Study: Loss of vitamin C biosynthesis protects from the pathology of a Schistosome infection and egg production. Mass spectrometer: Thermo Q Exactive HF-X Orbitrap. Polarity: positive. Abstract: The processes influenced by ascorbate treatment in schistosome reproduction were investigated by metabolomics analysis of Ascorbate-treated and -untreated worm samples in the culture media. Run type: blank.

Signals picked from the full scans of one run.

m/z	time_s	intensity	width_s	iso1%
214.099	631	6.0e4	25	-
584.354	631	5.8e4	24	-
188.092	631	5.3e4	36	-
518.315	631	4.9e4	30	-
181.097	631	4.9e4	30	-
148.060	631	4.8e4	13	-
356.068	631	4.7e4	21	-
180.086	631	4.6e4	21	-
170.096	631	4.6e4	7	-
204.086	631	4.5e4	9	-
547.402	631	4.3e4	32	-
250.037	631	3.7e4	29	-
117.070	631	3.7e4	16	-
114.091	632	5.8e5	272	-
246.206	632	1.7e5	64	-
400.243	632	6.6e4	14	-
331.053	632	4.3e4	10	-
186.076	632	4.0e4	19	-
262.896	632	3.9e4	10	-
195.122	633	1.0e5	20	-
433.330	633	5.2e4	29	-
140.107	633	5.1e4	46	-
314.146	633	5.0e4	88	-
74.061	633	4.6e4	12	-
650.392	633	4.4e4	7	-
262.110	633	4.4e4	10	-
322.825	633	4.4e4	24	-
430.090	634	6.4e4	13	-
283.174	634	4.3e4	13	-
172.133	634	3.7e4	17	-
772.271	636	4.4e4	13	-
156.113	637	6.6e4	31	-
118.065	639	5.0e4	6	-
496.302	639	4.1e4	17	-
224.127	640	1.2e5	48	-
156.079	640	7.0e4	20	-
80.948	640	6.2e4	20	-
107.060	640	6.2e4	8	-
182.190	640	5.8e4	9	-
72.081	640	5.6e4	13	-
